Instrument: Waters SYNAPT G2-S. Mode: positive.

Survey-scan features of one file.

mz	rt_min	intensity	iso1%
362.9257	0.93	1.7e3	-
264.9611	0.93	1.6e3	-
139.0534	0.95	4.1e3	-
362.8681	0.95	1.7e3	-
453.3682	0.95	1.6e3	-
299.1606	0.95	1.5e3	-
669.6203	0.95	1.3e3	-
279.1588	0.95	1.3e3	-
202.9638	0.98	1.6e3	-
327.2236	0.98	1.6e3	-
172.9858	0.98	1.4e3	-
378.8556	1.00	1.8e3	-
300.8947	1.00	1.7e3	-
86.9538	1.00	1.5e3	-
250.9643	1.00	1.5e3	-
332.8525	1.00	1.4e3	-
319.1938	1.00	1.3e3	-
393.3031	1.02	4.2e3	-
502.8395	1.02	2.6e3	-
286.8858	1.02	2.4e3	-
258.8957	1.02	1.8e3	-
222.9293	1.02	1.6e3	-
240.9265	1.02	1.4e3	-
439.3551	1.02	1.3e3	-
250.1792	1.02	1.3e3	-
311.2562	1.02	1.2e3	-
232.8906	1.03	2.1e3	-
401.1666	1.03	1.9e3	-
356.8667	1.03	1.9e3	-
444.8353	1.03	1.8e3	-
422.8533	1.03	1.8e3	-
160.9236	1.03	1.5e3	-
376.8964	1.03	1.4e3	-
172.1528	1.03	1.3e3	-
276.9991	1.03	1.2e3	-
193.1217	1.05	2.1e3	-
348.8543	1.05	1.6e3	-
343.2965	1.05	1.5e3	-
234.8837	1.05	1.3e3	-
500.8384	1.07	2.2e3	-
538.8108	1.07	2.0e3	-
616.8240	1.07	2.0e3	-
266.9286	1.07	1.8e3	-
420.3184	1.07	1.4e3	-
338.9091	1.09	1.6e3	-
593.4514	1.09	1.5e3	-
433.1909	1.09	1.4e3	-
355.0703	1.09	1.4e3	-
477.8236	1.09	1.4e3	-
328.8923	1.10	2.7e3	-
272.9460	1.10	1.4e3	-
265.1785	1.10	1.4e3	-
622.8406	1.10	1.3e3	-
384.8603	1.10	1.3e3	-
109.0243	1.10	1.3e3	-
240.8841	1.14	2.8e3	-
172.9426	1.14	1.9e3	-
415.1803	1.14	1.9e3	-
366.2799	1.14	1.7e3	-
365.1477	1.14	1.5e3	-
506.8138	1.16	1.9e3	-
154.9963	1.16	1.6e3	-
351.8958	1.16	1.6e3	-
370.3547	1.16	1.5e3	-
369.1404	1.16	1.4e3	-
591.4942	1.16	1.3e3	-
478.8146	1.17	1.9e3	-
316.8699	1.17	1.8e3	-
239.0097	1.17	1.6e3	-
231.2107	1.17	1.5e3	-
636.7737	1.17	1.5e3	-
261.1102	1.17	1.3e3	-
552.8136	1.19	1.6e3	-
270.9775	1.19	1.3e3	-
348.8591	1.21	2.2e3	-
479.4063	1.21	1.6e3	-
550.3428	1.21	1.4e3	-
132.9287	1.21	1.2e3	-
508.3293	1.22	1.5e3	-
231.9087	1.22	1.3e3	-
318.8618	1.24	2.2e3	-
472.2910	1.24	1.6e3	-
333.1413	1.24	1.4e3	-
458.8556	1.24	1.4e3	-
446.8280	1.24	1.4e3	-
311.1870	1.24	1.4e3	-
238.8862	1.26	2.1e3	-
481.2934	1.26	1.7e3	-
339.3452	1.26	1.6e3	-
119.0194	1.26	1.3e3	-
240.2326	1.29	1.6e3	-
368.4250	1.29	1.6e3	-
467.3494	1.29	1.6e3	-
282.2037	1.29	1.5e3	-
125.9861	1.29	1.5e3	-
186.1859	1.29	1.4e3	-
303.1317	1.31	1.9e3	-
484.8219	1.31	1.8e3	-
234.9303	1.31	1.5e3	-
447.2697	1.31	1.5e3	-
393.3024	1.33	3.5e3	-
286.8947	1.33	2.0e3	-
256.9289	1.33	1.6e3	-
311.1663	1.34	2.3e3	-
308.8715	1.34	2.2e3	-
168.9245	1.34	1.5e3	-
258.8969	1.34	1.4e3	-
182.9405	1.36	1.6e3	-
575.4635	1.36	1.5e3	-
546.8002	1.36	1.5e3	-
88.9532	1.36	1.4e3	-
615.4938	1.36	1.1e3	-
464.8072	1.38	2.4e3	-
404.8751	1.38	1.7e3	-
494.3157	1.38	1.6e3	-
233.9319	1.38	1.6e3	-
495.3790	1.38	1.4e3	-
328.8948	1.40	2.6e3	-
360.8891	1.40	1.9e3	-
192.1464	1.40	1.6e3	-
553.3694	1.40	1.6e3	-
400.8751	1.40	1.5e3	-
362.8677	1.40	1.5e3	-
584.8072	1.41	2.1e3	-
175.1315	1.41	1.6e3	-
150.9685	1.45	1.6e3	-
168.9907	1.45	1.5e3	-
465.3914	1.45	1.4e3	-
239.1273	1.45	1.3e3	-
171.0998	1.47	1.7e3	-
234.9488	1.47	1.7e3	-
219.0505	1.47	1.5e3	-
194.9091	1.47	1.3e3	-
220.8839	1.48	1.8e3	-
607.4654	1.48	1.5e3	-
128.0199	1.48	1.2e3	-
286.8956	1.50	2.2e3	-
160.9234	1.50	1.2e3	-
481.2602	1.52	1.7e3	-
599.3239	1.52	1.6e3	-
240.9264	1.52	1.2e3	-
490.8396	1.53	2.0e3	-
604.7942	1.53	1.8e3	-
563.4640	1.53	1.6e3	-
365.1354	1.55	3.1e3	-
154.9957	1.55	1.4e3	-
298.9113	1.57	1.6e3	-
280.0954	1.57	1.2e3	-
318.8628	1.60	2.4e3	-
286.8856	1.60	1.9e3	-
166.9593	1.60	1.8e3	-
476.8424	1.60	1.7e3	-
258.8939	1.60	1.5e3	-
476.8385	1.62	2.1e3	-
266.8880	1.62	1.9e3	-
408.8503	1.62	1.7e3	-
222.9289	1.62	1.5e3	-
339.1563	1.62	1.4e3	-
220.8748	1.64	1.6e3	-
285.1736	1.64	1.4e3	-
168.9909	1.65	1.5e3	-
578.7914	1.65	1.4e3	-
365.1386	1.67	3.8e3	-
252.9491	1.67	1.8e3	-
150.9653	1.67	1.7e3	-
302.8538	1.67	1.7e3	-
339.2174	1.67	1.6e3	-
311.1862	1.67	1.6e3	-
259.0226	1.67	1.4e3	-
178.1315	1.67	1.2e3	-
176.9525	1.69	1.4e3	-
515.4064	1.69	1.3e3	-
396.8859	1.69	1.2e3	-
432.8452	1.71	2.0e3	-
481.2907	1.71	1.4e3	-
234.9495	1.71	1.3e3	-
313.2739	1.71	1.3e3	-
502.8393	1.72	2.1e3	-
316.8698	1.72	1.7e3	-
495.3792	1.72	1.4e3	-
394.9161	1.72	1.2e3	-
378.8569	1.76	1.9e3	-
311.8904	1.76	1.8e3	-
364.8257	1.76	1.5e3	-
217.0687	1.76	1.4e3	-
250.1794	1.76	1.3e3	-
453.3701	1.78	1.5e3	-
118.9466	1.78	1.4e3	-
427.2456	1.78	1.4e3	-
222.9044	1.79	1.5e3	-
620.7979	1.79	1.2e3	-
282.2041	1.81	1.4e3	-
125.9867	1.81	1.4e3	-
356.8628	1.83	1.6e3	-
231.2516	1.83	1.5e3	-
506.8134	1.83	1.4e3	-
369.2305	1.84	1.7e3	-
182.9903	1.84	1.6e3	-
234.9613	1.84	1.4e3	-
221.1532	1.86	2.0e3	-
622.8401	1.86	1.4e3	-
578.7928	1.91	1.7e3	-
